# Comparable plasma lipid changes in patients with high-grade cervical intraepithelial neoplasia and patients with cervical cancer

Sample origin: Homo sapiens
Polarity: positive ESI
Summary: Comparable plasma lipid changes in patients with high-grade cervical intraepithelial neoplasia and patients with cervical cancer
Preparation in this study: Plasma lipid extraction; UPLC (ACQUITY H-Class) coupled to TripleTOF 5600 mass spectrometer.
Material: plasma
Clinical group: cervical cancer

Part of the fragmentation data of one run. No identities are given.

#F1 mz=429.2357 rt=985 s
mz,intensity
59.060,15
59.071,15
173.028,15
371.166,23
429.231,62
429.237,100

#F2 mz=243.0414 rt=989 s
mz,intensity
113.059,18
124.973,14
141.990,11
141.993,25
141.998,29
165.992,18
183.014,18
183.020,61
183.024,61
184.986,18
184.990,32
243.043,100

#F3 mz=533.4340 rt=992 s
mz,intensity
329.211,14
330.220,19
516.393,14
516.406,95
516.412,81
516.422,100
516.431,91
516.438,43
516.451,19
533.429,57
533.439,52

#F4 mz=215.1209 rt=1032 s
mz,intensity
59.067,100
127.108,24
155.035,24
156.949,24
157.026,24
215.119,100
215.123,87

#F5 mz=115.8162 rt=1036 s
mz,intensity
74.100,100

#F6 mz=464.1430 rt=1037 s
mz,intensity
343.020,18
431.085,32
447.107,54
447.113,63
447.125,100
464.137,82

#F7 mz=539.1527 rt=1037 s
mz,intensity
506.092,33
522.125,25
539.150,84
539.156,100

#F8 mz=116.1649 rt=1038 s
mz,intensity
72.081,5
72.086,4
74.098,100

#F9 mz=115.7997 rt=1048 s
mz,intensity
72.082,6
74.099,100

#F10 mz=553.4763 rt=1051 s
mz,intensity
553.143,16
553.206,16
553.259,12
553.295,12
553.312,16
553.332,20
553.342,28
553.355,68
553.365,100
553.375,48
553.392,52
553.408,20
553.448,16
553.482,16
553.897,8

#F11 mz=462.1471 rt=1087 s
mz,intensity
88.118,5
341.016,22
341.031,17
429.079,33
429.085,33
429.091,45
445.103,28
445.109,55
445.115,100
445.124,55
445.133,39
462.144,89

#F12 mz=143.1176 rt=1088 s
mz,intensity
59.059,8
59.067,8
82.998,8
84.079,16
84.081,20
101.006,8
101.105,16
101.108,20
101.112,12
102.089,8
143.115,64
143.119,100

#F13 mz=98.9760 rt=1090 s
mz,intensity
54.971,4
54.988,9
54.996,9
58.069,22
72.046,9
80.971,9
80.978,9
98.973,100
98.978,77

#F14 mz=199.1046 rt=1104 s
mz,intensity
98.972,18
98.974,23
157.093,13
157.973,13
158.008,59
158.012,100

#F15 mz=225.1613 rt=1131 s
mz,intensity
166.951,14
169.107,14
183.112,19
225.160,100
